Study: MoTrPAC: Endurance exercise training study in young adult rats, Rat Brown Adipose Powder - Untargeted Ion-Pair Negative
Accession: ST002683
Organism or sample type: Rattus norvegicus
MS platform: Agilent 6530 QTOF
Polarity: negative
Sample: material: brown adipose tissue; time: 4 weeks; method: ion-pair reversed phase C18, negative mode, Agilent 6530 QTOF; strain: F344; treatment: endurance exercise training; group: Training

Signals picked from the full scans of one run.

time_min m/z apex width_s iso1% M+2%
6.76 537.017 1.4e5 6 10 5
6.76 365.003 1.1e5 8 8 3
6.76 709.030 8.0e4 5 15 7
6.76 78.960 6.1e4 6 - -
6.76 903.026 4.2e4 6 19 9
6.76 515.035 3.7e4 5 - -
6.76 731.012 2.7e4 6 15 6
6.76 472.064 2.4e4 6 15 -
6.76 1091.005 2.3e4 6 37 16
6.76 897.009 2.2e4 5 19 10
6.76 270.932 2.1e4 10 18 -
6.76 1097.022 1.9e4 6 21 13
6.76 724.996 1.5e4 6 13 11
6.76 1069.022 1.2e4 5 25 -
6.76 1075.038 1.2e4 5 23 14
6.76 570.955 1.2e4 6 14 47
6.76 634.992 1.2e4 7 - -
6.78 440.990 1.8e4 8 15 -
6.78 552.984 1.8e4 8 15 -
6.78 253.010 1.3e4 10 - -
6.80 558.999 2.1e4 9 14 -
6.80 386.985 1.4e4 10 10 -
6.81 485.015 1.1e4 4 - -
6.81 491.031 1.1e4 4 - -
6.83 297.036 3.7e4 4 - -
6.83 103.041 1.2e4 4 - -
6.86 1000.990 1.2e4 9 - -
6.86 448.000 1.2e4 6 - -
6.88 80.905 1.7e4 4 - -
6.88 300.001 1.6e4 6 - -
6.88 78.907 1.3e4 4 - -
6.90 306.028 2.1e6 6 13 5
6.90 613.063 4.9e5 5 26 13
6.90 272.046 5.3e4 6 12 3
6.90 958.038 3.9e4 8 37 23
6.90 607.036 3.7e4 9 21 12
6.90 385.942 2.8e4 5 13 97
6.90 668.974 2.1e4 6 36 53
6.90 976.008 1.6e4 5 47 64
6.91 635.042 4.3e5 6 27 13
6.91 651.006 4.8e4 6 27 18
6.91 964.054 4.6e4 7 37 25
6.91 729.997 2.0e4 6 29 15
6.91 733.002 1.8e4 6 28 20
6.91 1037.032 1.8e4 6 47 25
6.91 361.939 1.3e4 6 22 46
6.93 473.026 7.0e4 5 18 10
6.93 405.937 5.9e4 6 26 14
6.93 403.983 4.1e4 6 - -
6.93 657.019 3.5e4 6 30 15
6.93 165.992 3.3e4 5 9 -
6.93 325.939 2.9e4 6 31 11
6.93 980.016 2.4e4 8 47 27
6.93 986.031 1.2e4 6 40 29
6.95 328.006 1.1e5 6 - -
6.95 672.982 1.8e4 6 - -
6.95 485.970 1.3e4 5 19 -
7.01 423.027 1.2e4 11 18 -
7.03 61.989 1.1e4 12 - -
7.10 130.945 1.3e4 12 - -
7.11 217.003 2.8e4 12 - -
7.11 146.966 2.0e4 11 - -
7.11 141.017 1.4e4 11 - -
7.11 381.009 1.3e4 11 16 -
7.11 422.999 1.3e4 11 - -
7.13 116.929 1.8e4 12 13 -
7.13 299.006 1.5e4 12 - -
7.18 834.115 2.1e4 9 31 12
7.20 932.632 2.3e4 7 65 -
7.20 601.078 2.1e4 8 44 -
7.21 662.103 1.3e6 8 26 6
7.21 540.055 7.2e5 8 20 5
7.21 993.657 2.5e5 6 80 -
7.21 662.604 6.5e4 8 - -
7.25 760.078 6.8e4 9 27 -
7.25 1004.648 3.0e4 9 79 -
7.25 762.028 2.1e4 10 42 15
7.26 744.105 4.7e4 10 29 8
7.26 684.084 4.2e4 11 24 8
7.26 725.097 2.4e4 11 - -
7.26 562.036 2.0e4 11 20 -
7.26 612.070 1.6e4 10 54 -
7.28 644.040 1.5e4 6 24 -
7.28 747.081 1.5e4 7 27 10
7.31 985.154 2.3e4 6 39 13
7.33 1007.135 1.5e4 7 42 17
7.35 322.045 6.0e4 7 11 3
7.35 146.967 3.6e4 13 - -
7.40 234.977 1.4e4 35 - -
7.43 980.017 2.3e5 3 22 5
7.43 1051.946 3.4e4 3 32 -
7.43 955.972 1.6e4 3 - -
7.45 982.991 9.3e4 3 19 -
7.45 299.007 2.0e4 16 - -
7.45 1037.931 2.0e4 4 39 -
7.45 116.929 1.8e4 32 - -
7.45 423.000 1.7e4 13 14 -
7.55 350.111 2.0e4 7 19 -
7.55 229.013 1.4e4 8 - -
7.68 130.945 2.2e4 30 15 -
7.68 214.182 1.8e4 21 - -
7.68 505.001 1.1e4 14 - -
7.70 217.004 3.6e4 34 9 -
7.71 141.018 2.3e4 15 - -
7.71 381.010 1.8e4 17 16 -
7.71 340.996 1.3e4 15 - -
7.71 59.015 1.2e4 34 - -
7.73 303.033 3.5e4 6 10 -
7.73 325.015 2.9e4 6 15 11
7.75 146.967 3.2e4 25 - -
7.80 61.990 1.9e4 42 - -
7.88 493.027 4.2e4 5 13 8
7.90 323.030 5.1e5 6 11 3
7.90 647.066 3.7e5 5 22 6
7.90 669.047 5.3e4 6 22 7
7.90 345.011 4.6e4 7 11 -
7.90 993.083 3.6e4 5 33 11
7.90 422.955 2.1e4 7 - -
7.90 421.000 1.7e4 7 16 -
7.90 405.032 1.6e4 7 15 -
7.91 408.007 7.9e4 6 11 3
7.91 971.101 5.2e4 5 34 12
7.91 1015.065 1.7e4 6 31 11
7.91 754.025 1.2e4 6 22 -
8.00 671.029 3.2e4 5 25 8
8.01 686.038 2.2e4 6 26 7
8.03 347.016 2.5e5 6 11 2
8.03 710.048 2.1e5 5 25 6
8.03 695.038 9.0e4 6 25 7
8.03 1058.070 3.7e4 5 37 13
8.03 732.028 2.6e4 6 26 10
8.03 1080.051 2.0e4 6 39 13
8.03 431.987 1.6e4 6 16 4
8.03 410.007 1.2e4 6 16 -
8.03 1117.039 1.1e4 5 53 18
8.05 362.026 2.8e5 5 14 2
8.05 725.058 1.3e5 5 25 6
8.05 1073.080 5.7e4 5 38 12
8.05 1095.061 2.9e4 5 46 16
8.05 1088.089 2.8e4 5 45 11
8.05 747.038 2.5e4 5 31 10
8.05 446.997 2.0e4 6 21 7
8.05 348.062 1.9e4 4 14 -
8.05 1110.070 1.3e4 5 - -
8.05 384.006 1.3e4 5 16 -
8.11 146.966 1.7e4 24 - -
8.36 61.989 2.2e4 54 - -
8.43 982.991 1.3e4 54 - -
8.44 335.065 1.8e4 6 12 -
8.53 693.120 2.1e6 6 26 6
8.53 1040.183 7.3e5 6 43 12
8.53 1062.164 1.3e5 8 38 12
8.53 431.034 7.8e4 11 17 4
8.53 409.052 6.4e4 8 14 4
8.53 428.059 6.1e4 10 15 4
8.53 708.137 1.9e4 7 - -
8.53 1078.134 1.5e4 9 45 21
8.53 444.029 1.4e4 9 - -
8.54 346.056 1.8e6 8 13 2
8.54 565.167 1.2e5 5 22 5
8.54 715.101 1.0e5 9 27 7
8.54 445.982 8.1e4 7 24 7
8.54 437.214 1.6e4 5 23 -
8.54 587.149 1.4e4 5 26 -
8.54 1055.200 1.2e4 6 - -
8.56 218.104 4.0e4 6 10 -
8.56 1084.145 2.5e4 9 43 13
8.56 281.099 2.2e4 6 14 -
8.56 318.029 1.8e4 6 21 -
8.61 800.079 1.3e4 13 27 10
8.64 309.113 1.6e4 6 13 -
8.91 146.966 1.6e4 23 - -
9.04 633.016 1.3e5 7 27 15
9.04 654.993 2.0e4 7 31 -
9.04 958.039 1.7e4 7 44 26
9.04 648.981 1.6e4 7 25 21
9.08 611.038 1.6e6 7 27 14
9.16 257.028 2.5e4 3 - -
9.16 117.020 1.6e4 4 - -
9.16 146.966 1.3e4 3 - -
9.19 822.179 1.2e4 5 - -
9.23 1160.191 1.2e4 5 24 12
9.24 632.100 3.1e5 6 16 4
9.24 421.064 2.6e5 6 12 3
9.24 843.136 2.3e5 6 23 7
9.24 1054.171 1.5e5 6 29 9
9.24 210.029 7.7e4 6 7 2
9.24 865.117 6.6e4 7 25 7
9.24 1076.153 6.5e4 6 29 10
9.24 78.960 6.3e4 7 - -
9.24 501.031 5.3e4 6 11 4
9.24 289.995 5.3e4 6 6 -
9.24 96.970 2.2e4 6 - -
9.24 948.654 2.2e4 5 57 -
9.24 1159.690 1.9e4 5 34 8
9.24 614.089 1.8e4 6 17 -
9.24 825.125 1.7e4 6 25 10
9.24 712.066 1.5e4 6 17 8
9.24 1170.681 1.4e4 5 73 -
9.24 1065.162 1.4e4 6 37 7
9.24 1054.674 1.4e4 5 16 -
9.24 959.645 1.1e4 6 59 -
9.24 176.936 1.1e4 6 - -
9.26 654.082 4.6e4 8 16 5
9.26 443.046 2.3e4 9 12 4
9.26 1098.135 1.7e4 7 28 11
9.28 887.099 1.6e4 8 20 12
9.31 982.992 7.1e5 4 23 -
9.31 980.016 3.5e5 3 22 5
9.31 824.176 1.2e4 5 33 -
9.31 1035.211 1.1e4 4 40 -
9.33 613.140 1.9e5 5 26 6
9.34 604.070 8.4e4 5 20 -
9.36 798.065 1.4e4 5 30 8
9.38 565.048 3.9e5 6 19 5
9.38 587.030 2.9e4 7 21 6
9.38 1131.101 1.6e4 5 36 -
9.39 1172.129 7.2e4 5 37 14
9.39 1194.111 2.6e4 6 47 16
9.39 839.092 1.6e4 9 - -
9.41 606.075 1.8e6 6 20 6
9.43 628.057 1.2e5 7 21 7
9.43 691.052 1.2e4 8 24 9
9.44 713.034 1.9e4 8 26 7
9.46 535.037 2.0e4 6 22 5
9.53 146.966 1.8e4 21 - -
9.54 588.075 5.9e4 5 18 6
9.59 618.085 1.4e4 6 16 11
9.64 665.023 1.7e4 7 17 -
9.66 558.065 6.1e5 6 19 4
9.66 1117.136 5.5e4 5 38 14
9.66 643.042 4.7e4 6 21 5
9.66 1139.118 4.4e4 5 38 14
9.66 580.046 3.2e4 7 20 5
9.66 1161.099 2.0e4 5 35 17
9.66 682.128 1.1e4 14 26 12
9.67 665.064 1.9e4 6 23 -
9.69 590.090 1.4e4 8 20 6
9.71 442.017 2.4e4 7 16 -
9.74 402.995 4.3e4 6 12 3
9.79 742.069 1.5e5 5 26 7
9.79 357.090 8.1e4 6 15 7
9.79 620.021 1.7e4 5 21 5
9.81 840.037 5.6e4 4 26 12
9.81 455.058 2.7e4 5 11 -
9.82 96.961 1.5e4 6 - -
9.84 882.036 1.8e4 4 24 -
9.86 762.086 8.6e4 5 28 -
9.86 784.068 4.9e4 5 28 11
9.86 194.928 1.3e4 6 - -
9.87 664.118 2.3e6 6 26 6
9.89 686.100 1.1e5 6 25 6
9.89 662.101 1.3e4 7 29 -
9.92 572.080 1.5e5 5 18 5
9.92 1091.146 9.3e4 5 37 14
9.92 1113.128 3.6e4 5 41 14
9.92 542.070 2.6e4 6 18 4
9.94 426.022 2.5e5 6 14 3
9.94 853.051 4.5e4 5 27 7
9.94 511.000 2.9e4 7 15 -
9.94 875.033 1.8e4 5 25 8
9.94 999.108 1.5e4 5 31 9
9.94 448.004 1.4e4 6 10 6
10.07 662.157 7.8e4 6 28 17
10.07 684.139 1.3e4 6 30 -
10.19 942.247 1.2e4 6 41 20
10.21 455.097 1.1e4 6 24 -
10.52 146.966 2.0e4 37 - -
10.56 408.130 2.5e5 6 22 4
10.56 345.135 1.1e5 6 22 -
10.56 691.276 9.6e4 4 43 13
10.56 445.060 3.8e4 6 35 11
10.56 61.989 3.7e4 7 - -
10.56 430.112 3.1e4 5 25 -
10.56 427.138 1.4e4 6 27 -
10.56 515.089 1.2e4 6 24 -
10.56 713.258 1.1e4 4 49 14
10.57 612.948 1.2e4 10 19 9
10.64 601.009 7.0e4 6 20 7
10.64 622.991 2.6e4 5 17 5
10.64 707.968 1.7e4 5 17 6
10.64 685.987 1.5e4 5 16 -
10.66 579.027 4.1e5 6 19 5
10.66 1181.042 2.1e4 5 36 14
10.66 1159.060 1.6e4 4 35 15
10.66 1108.004 1.2e4 6 34 18
10.67 686.142 1.8e5 6 28 11
10.67 708.124 1.9e4 5 26 13
10.67 771.119 1.9e4 5 26 10
10.67 793.101 1.1e4 5 32 11
10.74 784.151 7.1e5 6 36 9
10.74 806.132 7.6e4 7 35 8
10.74 991.209 7.1e4 6 43 21
10.74 869.127 2.8e4 7 34 11
10.74 1013.191 1.6e4 7 40 21
10.76 891.109 2.0e4 9 32 10
10.91 744.083 4.5e4 6 28 7
10.91 728.151 1.1e4 6 33 -
10.94 527.970 6.3e4 12 13 -
10.94 1056.947 2.1e4 9 26 13
10.96 505.989 5.1e5 7 13 4
10.96 1012.984 1.1e5 7 26 8
10.96 1034.965 5.5e4 7 29 10
10.96 1050.932 2.1e4 6 27 9
10.96 603.956 1.3e4 6 19 10
10.96 606.931 1.1e4 8 15 7
10.97 1065.896 1.4e4 8 28 11
11.02 982.992 4.4e5 4 21 4
11.02 980.016 1.9e5 4 20 4
11.02 612.948 1.5e4 21 18 -
11.16 146.966 1.5e4 14 - -
11.22 130.944 4.0e4 11 14 -
11.22 132.924 1.5e4 11 - -
11.22 800.145 1.3e4 5 36 7
11.24 61.989 7.7e5 10 - -
11.27 326.193 3.3e5 10 15 3
11.27 124.984 2.3e5 10 - -
11.27 1124.086 2.0e4 8 43 22
11.30 1071.175 3.7e5 5 39 20
11.30 535.084 5.8e4 6 41 -
11.32 1093.155 1.0e5 7 42 22
11.32 1115.138 4.0e4 7 40 19
11.32 1137.119 1.7e4 7 46 22
11.32 1082.165 1.4e4 5 85 -
11.39 766.104 1.2e6 6 27 11
11.39 788.085 2.1e5 6 25 10
11.39 873.062 3.2e4 7 29 11
11.40 810.067 2.9e4 7 27 12
11.42 895.044 2.3e4 8 31 14
11.50 808.116 1.2e5 6 29 -
11.50 830.097 3.2e4 6 28 10
11.54 372.214 1.4e4 6 21 -
11.69 212.979 1.3e4 6 - -
11.79 201.023 1.6e4 5 15 -
11.84 402.298 2.4e4 8 27 -
11.84 399.323 2.0e4 8 29 7
12.15 217.004 1.7e4 9 7 4
12.17 836.150 1.4e4 7 28 15
12.20 225.927 2.5e4 20 - -
12.47 414.261 1.1e4 6 37 -
12.83 982.992 5.6e5 4 21 4
12.83 980.017 2.4e5 3 24 4
13.18 356.172 3.2e4 5 16 -
13.18 293.176 2.4e4 5 18 -
13.32 914.196 1.2e4 7 38 18
13.47 514.284 2.6e4 6 30 -
13.48 473.218 2.0e5 5 30 6
13.48 59.015 4.4e4 6 - -
13.48 558.328 2.1e4 5 34 -
13.50 316.921 1.1e4 49 - -
13.55 656.831 1.3e4 80 - -
13.60 447.134 1.4e4 5 27 -
13.65 448.174 2.0e4 4 - -
13.65 741.808 1.3e4 80 - -
13.70 277.181 5.8e4 5 20 -
13.75 486.876 1.3e4 90 - -
13.75 537.343 1.1e4 5 30 -
13.78 542.334 1.0e6 5 32 7
13.78 539.359 5.7e5 5 35 7
13.78 146.966 2.9e4 92 - -
13.78 1019.703 1.4e4 4 73 -
13.82 401.899 1.3e4 77 - -
13.88 571.854 1.5e4 83 - -
13.92 59.014 2.1e4 11 - -
13.92 367.212 2.0e4 5 - -
13.93 826.786 1.2e4 72 - -
14.02 470.261 1.7e4 18 - -
14.08 656.808 1.4e4 8 - -
14.08 741.782 1.3e4 12 - -
14.10 470.245 1.8e4 8 - -
14.10 571.834 1.4e4 8 - -
14.10 982.952 1.4e4 33 - -
14.12 512.265 1.6e4 6 - -
14.20 571.827 1.5e4 20 - -
14.22 470.239 1.8e4 14 - -
14.22 911.721 1.2e4 16 - -
14.23 501.277 2.9e4 5 32 -
14.23 656.801 1.4e4 18 6 -
14.23 826.748 1.3e4 17 8 -
14.25 996.695 1.2e4 16 - -
14.28 741.774 1.3e4 18 - -
14.33 401.880 1.4e4 20 - -
14.40 265.136 9.0e4 4 14 5
14.40 529.329 1.4e4 4 - -
14.43 503.296 1.7e4 5 27 -
14.46 297.141 3.5e5 9 18 5
14.46 561.335 4.5e4 8 34 11
14.46 382.115 3.6e4 9 19 8
14.46 552.063 2.1e4 9 23 8
14.46 467.090 2.1e4 9 20 -
14.46 722.011 1.5e4 9 24 -
14.48 637.038 2.0e4 9 - -
14.48 806.986 1.2e4 10 21 -
14.50 326.180 1.1e5 30 15 -
14.53 205.153 2.4e4 5 15 -
14.53 1044.294 1.2e4 7 48 21
14.56 564.295 4.0e4 5 - -
14.56 498.325 1.1e4 6 31 -
14.60 309.164 1.9e4 4 - -
14.66 983.983 1.4e5 6 18 3
